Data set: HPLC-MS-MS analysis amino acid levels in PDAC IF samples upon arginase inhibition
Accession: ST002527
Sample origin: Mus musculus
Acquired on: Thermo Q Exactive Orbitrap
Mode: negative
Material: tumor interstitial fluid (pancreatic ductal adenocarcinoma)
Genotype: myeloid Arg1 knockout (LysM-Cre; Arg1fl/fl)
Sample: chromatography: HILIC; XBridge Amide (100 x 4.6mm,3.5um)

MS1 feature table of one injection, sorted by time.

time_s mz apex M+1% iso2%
455 202.9874 5.7e5 - -
455 205.0918 1.9e5 - -
455 235.0814 1.8e5 - -
455 212.0903 1.6e5 - -
455 144.9734 1.4e5 - -
455 136.1073 1.2e5 - -
455 228.0643 1.2e5 - -
455 199.0976 1.0e5 - -
455 143.0543 9.3e4 - -
455 161.0091 7.2e4 - -
455 131.0843 7.2e4 - -
455 135.0979 5.2e4 - -
455 188.0048 4.0e4 - -
456 132.9464 2.3e5 - -
456 236.0047 8.8e4 - -
456 402.0066 6.0e4 - -
456 280.0674 5.8e4 - -
456 187.0191 4.4e4 - -
458 165.0193 5.9e5 7 -
458 134.8653 1.1e5 - -
458 149.9945 8.5e4 - -
458 134.9436 7.2e4 - -
458 244.0228 5.4e4 - -
458 117.0387 4.9e4 - -
458 262.9896 4.9e4 - -
459 201.0535 3.0e5 - -
459 281.0513 2.5e5 - -
459 310.1146 2.4e5 - -
459 125.9000 1.4e5 - -
459 212.0162 1.2e5 - -
459 112.9879 1.1e5 - -
459 217.0830 1.1e5 - -
459 238.0189 1.0e5 - -
459 187.0097 9.2e4 - -
459 147.0662 9.2e4 - -
459 216.0310 9.0e4 - -
459 282.0844 7.8e4 - -
459 250.9815 7.7e4 - -
459 312.1301 7.6e4 - -
459 266.0879 5.7e4 - -
459 224.9783 3.9e4 - -
459 157.0870 3.3e4 - -
460 283.0782 4.4e5 - -
460 252.0346 2.7e5 - -
460 185.0222 2.6e5 - -
460 369.1340 2.3e5 - -
460 340.1253 2.1e5 - -
460 230.0467 2.1e5 - -
460 241.0925 2.0e5 - -
460 222.0981 1.9e5 - -
460 165.0769 1.8e5 - -
460 328.0742 1.5e5 - -
460 285.0937 1.4e5 - -
460 88.6352 1.4e5 - -
460 89.0395 1.4e5 - -
460 126.9051 1.3e5 - -
460 203.0506 1.2e5 - -
460 172.9579 1.2e5 - -
460 155.0569 1.1e5 - -
460 222.0448 1.1e5 - -
460 227.9901 1.1e5 - -
460 192.9585 1.0e5 - -
460 174.0126 9.8e4 - -
460 346.0846 9.8e4 - -
460 250.0454 9.3e4 - -
460 206.0023 9.1e4 - -
460 322.0604 8.2e4 - -
460 377.1629 8.0e4 - -
460 293.0515 8.0e4 - -
460 132.9674 7.4e4 - -
460 286.0783 6.4e4 - -
460 187.0225 5.9e4 - -
460 412.1103 5.7e4 - -
460 282.0452 5.7e4 - -
460 188.9996 5.6e4 - -
460 371.1499 5.4e4 - -
460 221.9765 5.3e4 - -
460 244.0313 4.2e4 - -
460 176.8431 4.1e4 - -
460 214.0128 3.9e4 - -
462 87.0454 4.7e5 - -
462 236.0605 3.5e5 - -
462 375.1477 3.1e5 - -
462 296.0986 2.9e5 19 -
462 246.0205 1.7e5 - -
462 220.0827 1.5e5 - -
462 267.0355 1.3e5 - -
462 300.1125 1.3e5 - -
462 130.0146 1.2e5 - -
462 144.0020 1.1e5 - -
462 100.0403 1.1e5 - -
462 292.0924 9.7e4 - -
462 311.0619 8.3e4 - -
462 155.0640 6.7e4 - -
462 328.0241 5.2e4 - -
463 89.0340 5.6e5 - -
463 190.0357 3.4e5 - -
463 227.0772 2.5e5 - -
463 120.0383 2.4e5 16 -
463 72.9932 2.1e5 - -
463 306.1261 1.8e5 - -
463 211.0013 1.5e5 - -
463 172.0303 1.4e5 - -
463 249.0253 1.2e5 - -
463 162.0773 1.2e5 - -
463 298.1145 9.3e4 - -
463 105.0507 7.9e4 - -
463 188.0200 7.2e4 - -
463 312.0470 6.7e4 - -
463 92.0476 5.8e4 - -
463 340.0711 5.6e4 - -
463 249.0788 5.4e4 - -
465 173.0263 6.1e5 - -
465 159.0106 2.7e5 - -
465 367.1362 2.0e5 - -
465 211.0823 1.8e5 - -
465 145.0618 1.4e5 - -
465 338.0729 1.3e5 - -
465 104.0352 1.2e5 - -
465 75.0067 1.2e5 - -
465 197.0667 1.2e5 - -
465 248.9733 9.9e4 - -
465 206.9964 8.7e4 - -
465 223.9965 8.6e4 - -
465 152.0483 7.9e4 - -
465 183.0066 7.2e4 - -
465 94.9906 6.4e4 - -
465 158.0147 6.1e4 - -
465 127.0400 5.0e4 - -
465 174.0409 4.3e4 - -
465 220.9959 3.0e4 - -
465 225.9936 2.5e4 - -
466 349.1254 7.2e5 15 -
466 176.0929 5.4e5 9 -
466 135.9709 1.0e5 - -
466 238.9938 8.3e4 - -
466 299.0059 6.7e4 - -
466 201.9679 5.9e4 - -
466 127.9987 5.8e4 - -
466 243.1349 5.7e4 - -
466 314.9802 5.3e4 - -
466 128.0267 4.6e4 - -
466 158.9948 4.3e4 - -
468 320.0624 6.0e5 13 -
468 89.1128 6.0e5 - -
468 88.9360 4.5e5 - -
468 280.1038 3.8e5 - -
468 163.0612 2.1e5 - -
468 351.1412 1.8e5 - -
468 89.4174 1.8e5 - -
468 185.9941 1.1e5 - -
468 144.0301 9.2e4 - -
468 126.0308 6.6e4 - -
468 156.9976 6.4e4 - -
468 317.0625 5.1e4 - -
468 74.9911 3.8e4 - -
469 89.0014 7.1e5 - -
469 89.0344 5.3e5 - -
469 302.0518 4.8e5 12 -
469 210.0383 2.1e5 - -
469 201.0255 2.0e5 - -
469 217.1081 2.0e5 - -
469 257.0777 1.7e5 - -
469 223.0198 1.4e5 - -
469 319.0783 1.3e5 - -
469 279.0595 9.2e4 - -
469 224.0232 9.0e4 - -
469 302.0005 8.6e4 - -
469 164.0121 8.1e4 - -
469 167.8777 8.1e4 - -
469 133.0458 7.8e4 - -
469 269.2123 5.1e4 - -
469 185.0818 4.9e4 - -
469 127.0767 4.6e4 - -
469 124.9880 4.5e4 - -
470 116.9724 5.4e5 - -
470 157.9942 2.7e5 - -
470 187.0724 2.2e5 - -
470 129.0323 1.7e5 - -
470 278.0435 1.6e5 - -
470 118.9695 1.5e5 - -
470 189.0403 1.1e5 - -
470 143.0211 1.0e5 - -
470 202.1085 8.7e4 - -
470 262.1296 7.4e4 - -
470 169.8774 6.8e4 - -
470 126.0560 6.3e4 - -
470 208.0725 4.5e4 - -
472 365.1205 4.1e5 16 -
472 308.0987 3.7e5 18 -
472 288.0707 3.0e5 - -
472 281.0513 2.0e5 - -
472 272.0967 1.7e5 - -
472 266.0698 1.7e5 - -
472 262.0696 1.1e5 - -
472 233.0301 9.6e4 - -
472 326.1097 9.5e4 - -
472 127.0513 8.5e4 - -
472 198.0902 8.2e4 - -
472 264.0267 8.0e4 - -
